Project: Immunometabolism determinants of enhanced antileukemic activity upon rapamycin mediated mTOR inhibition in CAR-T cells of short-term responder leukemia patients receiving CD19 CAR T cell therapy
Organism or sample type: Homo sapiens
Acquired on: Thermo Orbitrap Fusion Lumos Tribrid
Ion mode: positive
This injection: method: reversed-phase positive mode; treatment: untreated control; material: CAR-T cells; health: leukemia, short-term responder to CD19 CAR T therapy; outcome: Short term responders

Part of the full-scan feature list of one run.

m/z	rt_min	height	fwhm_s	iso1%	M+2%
519.5139	16.08	5.9e5	7	-	-
225.1487	16.08	5.8e5	8	-	-
171.1493	16.08	5.3e5	4	-	-
749.5303	16.08	4.5e5	7	-	-
366.2121	16.08	4.3e5	4	-	-
409.1836	16.09	1.2e6	7	-	-
292.1758	16.09	8.7e5	104	-	-
514.4463	16.09	8.1e5	18	-	-
279.1953	16.09	5.4e5	4	-	-
464.2490	16.09	5.1e5	5	-	-
346.2589	16.09	5.0e5	7	-	-
348.2017	16.10	1.9e6	107	-	-
253.1799	16.10	1.2e6	98	-	-
510.4880	16.10	1.0e6	10	-	-
471.1049	16.10	9.8e5	4	-	-
444.2957	16.10	7.4e5	25	-	-
430.3164	16.10	5.1e5	16	-	-
528.4992	16.10	5.0e5	5	-	-
421.3679	16.11	1.5e6	14	-	-
111.0440	16.11	6.1e5	9	-	-
250.1437	16.11	5.6e5	4	-	-
124.1031	16.11	5.4e5	28	-	-
321.1679	16.11	5.3e5	5	-	-
340.1962	16.11	4.1e5	3	-	-
610.1842	16.12	9.1e5	16	62	-
681.4844	16.12	6.7e5	18	-	-
455.2646	16.12	6.0e5	7	-	-
285.1319	16.12	5.6e5	8	-	-
111.5218	16.12	5.6e5	4	-	-
283.1539	16.13	1.5e6	137	-	-
777.5449	16.13	7.8e5	5	-	-
550.3223	16.13	6.9e5	20	-	-
374.2901	16.13	5.9e5	10	-	-
276.1441	16.13	5.2e5	5	-	-
505.4614	16.13	4.9e5	4	-	-
415.2321	16.13	4.9e5	4	-	-
306.1914	16.14	2.1e6	99	-	-
388.2695	16.14	1.3e6	64	-	-
437.4355	16.14	1.2e6	9	-	-
480.2804	16.14	7.9e5	25	-	-
191.1067	16.14	6.7e5	26	-	-
524.4678	16.14	6.5e5	10	-	-
337.2032	16.14	6.2e5	31	-	-
179.1431	16.14	5.9e5	24	-	-
852.2491	16.14	5.8e5	4	-	-
166.0862	16.14	5.5e5	5	-	-
400.2692	16.14	5.5e5	8	-	-
359.2063	16.14	5.0e5	6	-	-
559.3090	16.14	5.0e5	7	-	-
414.2487	16.14	4.8e5	6	-	-
452.2857	16.14	4.8e5	7	-	-
334.2225	16.16	2.2e6	62	-	-
440.4099	16.16	2.1e6	6	28	-
468.4410	16.16	1.8e6	6	46	-
405.3728	16.16	1.4e6	6	-	-
255.1591	16.16	1.3e6	108	-	-
755.5314	16.16	1.1e6	5	73	-
445.3655	16.16	9.2e5	5	-	-
157.0859	16.16	7.5e5	91	-	-
745.5583	16.16	5.2e5	6	-	-
1224.3400	16.16	4.9e5	5	-	-
733.5188	16.17	1.5e6	6	73	-
269.1748	16.17	1.1e6	80	-	-
159.1168	16.17	9.4e5	122	-	-
383.2432	16.17	9.0e5	16	-	-
478.2650	16.17	6.8e5	32	-	-
416.2282	16.17	6.3e5	21	-	-
427.2691	16.17	5.9e5	11	-	-
165.1274	16.17	5.4e5	8	-	-
474.2694	16.17	5.2e5	8	-	-
711.5051	16.18	1.7e6	5	39	-
748.5274	16.18	1.1e6	64	-	-
185.1172	16.18	5.5e5	21	-	-
356.2066	16.18	4.6e5	4	-	-
322.1862	16.19	1.5e6	99	-	-
260.1493	16.19	1.1e6	97	-	-
109.1011	16.19	8.5e5	109	-	-
279.2319	16.19	7.7e5	17	-	-
327.2167	16.19	6.9e5	36	-	-
221.1538	16.19	6.9e5	19	-	-
393.2286	16.19	6.5e5	5	-	-
297.2063	16.19	5.1e5	4	-	-
571.2725	16.19	4.7e5	4	-	-
288.1808	16.20	1.5e6	94	-	-
237.1487	16.20	1.5e6	91	-	-
271.1539	16.20	1.4e6	113	-	-
300.1808	16.20	1.3e6	60	-	-
376.1966	16.20	7.9e5	80	-	-
430.2440	16.20	6.2e5	3	-	-
479.4093	16.20	5.6e5	15	-	-
407.2049	16.20	5.5e5	5	-	-
598.5045	16.20	4.8e5	6	-	-
153.1275	16.20	4.6e5	4	-	-
712.0070	16.21	1.0e6	6	66	-
449.3988	16.21	5.9e5	19	-	-
221.1173	16.22	5.9e5	7	-	-
125.0902	16.22	5.8e5	6	-	-
223.1694	16.22	5.5e5	4	-	-
276.1440	16.22	5.0e5	4	-	-
122.1011	16.23	1.2e6	14	-	-
542.4780	16.23	9.0e5	49	-	-
851.2513	16.23	5.8e5	10	-	-
192.1020	16.23	5.2e5	7	-	-
193.1223	16.24	1.7e6	126	-	-
510.2910	16.24	7.6e5	36	-	-
446.2389	16.24	5.7e5	6	-	-
809.5878	16.25	6.4e5	7	-	-
1076.3015	16.25	5.6e5	4	-	-
102.1277	16.26	1.5e6	88	-	-
111.0440	16.26	5.1e5	4	-	-
554.4782	16.27	7.6e5	42	-	-
496.3116	16.27	4.9e5	6	-	-
122.1014	16.28	1.1e6	12	-	-
552.5354	16.28	8.3e5	7	-	-
591.2993	16.28	6.1e5	8	-	-
343.2108	16.29	6.3e5	6	-	-
161.0961	16.29	6.1e5	32	-	-
550.3224	16.29	5.7e5	15	-	-
479.2255	16.29	5.3e5	5	-	-
580.4300	16.30	1.4e6	5	-	-
381.2280	16.30	9.1e5	117	-	-
456.2805	16.30	4.8e5	4	-	-
315.1801	16.31	6.8e5	31	-	-
467.3010	16.31	6.3e5	10	-	-
337.1261	16.31	6.1e5	5	-	-
289.1649	16.31	6.0e5	12	-	-
521.5292	16.31	6.0e5	10	-	-
363.1782	16.31	5.7e5	5	-	-
235.1694	16.31	5.7e5	11	-	-
464.2488	16.31	5.1e5	10	-	-
122.1034	16.31	4.7e5	8	-	-
569.2934	16.32	7.9e5	13	-	-
490.3010	16.32	7.7e5	10	-	-
393.1888	16.32	7.1e5	11	-	-
561.4493	16.32	6.7e5	6	-	-
455.2643	16.32	6.6e5	9	-	-
471.2575	16.32	6.0e5	5	-	-
415.2320	16.32	5.9e5	4	-	-
559.4336	16.32	5.7e5	4	-	-
153.0546	16.32	5.6e5	10	-	-
465.2846	16.32	5.5e5	3	-	-
323.1848	16.33	1.1e6	37	-	-
451.2307	16.33	8.5e5	44	-	-
547.2723	16.33	6.4e5	5	-	-
509.2360	16.33	6.1e5	6	-	-
351.1414	16.33	6.0e5	15	-	-
470.2595	16.33	5.4e5	6	-	-
513.3871	16.34	1.8e6	5	59	-
419.1889	16.34	7.9e5	9	-	-
537.2669	16.34	6.8e5	7	-	-
519.4030	16.34	5.7e5	3	-	-
766.5377	16.35	2.1e6	42	-	-
491.3736	16.35	1.2e6	7	-	-
483.2941	16.35	8.6e5	24	-	-
577.4446	16.35	7.5e5	3	-	-
663.4187	16.35	6.6e5	3	-	-
430.2434	16.35	6.2e5	5	-	-
519.2769	16.35	6.1e5	9	-	-
774.5417	16.35	5.7e5	6	-	-
593.1576	16.36	1.3e6	5	-	-
685.4349	16.36	1.0e6	5	-	-
571.3089	16.36	8.8e5	12	-	-
457.2045	16.36	8.1e5	12	-	-
443.2627	16.36	8.0e5	16	-	-
483.2201	16.36	7.6e5	39	-	-
383.2428	16.36	7.5e5	17	-	-
302.1600	16.36	7.3e5	13	-	-
425.1788	16.36	7.1e5	7	-	-
599.3404	16.36	6.3e5	3	-	-
146.9770	16.36	6.2e5	6	-	-
321.1309	16.36	5.9e5	5	-	-
276.1806	16.36	5.7e5	6	-	-
437.2537	16.36	5.6e5	4	-	-
456.2290	16.36	5.5e5	6	-	-
381.1519	16.36	5.2e5	6	-	-
611.1680	16.37	1.7e6	3	52	-
299.0621	16.37	1.7e6	4	-	-
297.0826	16.37	1.0e6	5	-	-
281.0509	16.37	1.0e6	4	-	-
503.4074	16.37	1.0e6	22	-	-
703.2136	16.37	8.8e5	11	-	-
577.1265	16.37	8.7e5	4	-	-
469.2044	16.37	7.7e5	6	-	-
426.2704	16.37	6.8e5	3	-	-
553.2987	16.37	6.7e5	11	-	-
545.2565	16.37	5.3e5	3	-	-
421.2604	16.37	5.1e5	5	-	-
451.2689	16.37	5.0e5	3	-	-
308.0260	16.38	1.4e6	5	-	-
322.0776	16.38	1.0e6	3	-	-
346.1859	16.38	7.4e5	5	-	-
373.0804	16.38	6.9e5	2	-	-
587.3039	16.38	5.9e5	4	-	-
780.5516	16.38	5.8e5	15	-	-
289.1649	16.38	5.5e5	7	-	-
460.2905	16.39	7.8e5	20	-	-
366.2118	16.39	6.4e5	5	-	-
479.2624	16.39	5.9e5	6	-	-
479.4823	16.40	9.4e5	25	-	-
467.2997	16.40	7.2e5	5	-	-
